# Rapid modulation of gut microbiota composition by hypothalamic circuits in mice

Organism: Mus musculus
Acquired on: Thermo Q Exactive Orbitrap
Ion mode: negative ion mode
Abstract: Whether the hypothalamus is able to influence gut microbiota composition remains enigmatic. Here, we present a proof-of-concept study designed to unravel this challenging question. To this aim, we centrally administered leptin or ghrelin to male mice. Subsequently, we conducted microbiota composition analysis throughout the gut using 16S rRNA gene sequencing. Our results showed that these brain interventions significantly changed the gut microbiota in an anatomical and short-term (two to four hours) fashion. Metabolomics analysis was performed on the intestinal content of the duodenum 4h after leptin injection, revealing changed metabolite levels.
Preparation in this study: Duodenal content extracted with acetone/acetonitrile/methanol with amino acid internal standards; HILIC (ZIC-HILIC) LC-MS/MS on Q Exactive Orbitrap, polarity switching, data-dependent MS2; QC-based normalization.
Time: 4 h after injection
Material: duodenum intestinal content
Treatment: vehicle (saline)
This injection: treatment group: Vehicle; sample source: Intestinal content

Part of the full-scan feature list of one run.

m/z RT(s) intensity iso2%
73.0297 977 2.5e5 -
145.0519 977 2.2e5 -
160.0626 977 2.2e5 -
144.0677 977 2.1e5 -
201.8028 977 2.1e5 -
187.0985 977 1.9e5 -
199.0385 977 1.9e5 -
103.0048 977 1.6e5 -
228.9991 977 1.6e5 -
220.9628 977 1.5e5 -
243.1713 977 1.3e5 -
185.0231 977 1.3e5 -
207.8375 977 1.0e5 -
159.0674 977 9.6e4 -
205.8403 977 9.0e4 -
143.0361 977 9.0e4 -
140.0366 977 8.0e4 -
202.1094 977 6.9e4 -
132.0137 977 6.1e4 -
237.0619 977 6.1e4 -
146.0664 977 5.5e4 -
180.0536 977 4.8e4 -
131.0919 977 4.7e4 -
197.0230 977 4.6e4 -
151.0413 977 4.1e4 -
200.0937 977 4.0e4 -
154.0523 977 3.8e4 -
162.0572 977 3.0e4 -
208.9863 977 3.0e4 -
255.8222 980 4.2e5 -
91.0279 980 4.1e5 -
257.8193 980 3.9e5 -
158.8478 980 3.1e5 -
190.0553 980 2.0e5 -
159.8798 980 1.8e5 -
173.0829 980 9.6e4 -
91.0168 980 8.9e4 -
181.0727 980 7.7e4 -
226.9968 980 5.9e4 -
184.0624 980 5.2e4 -
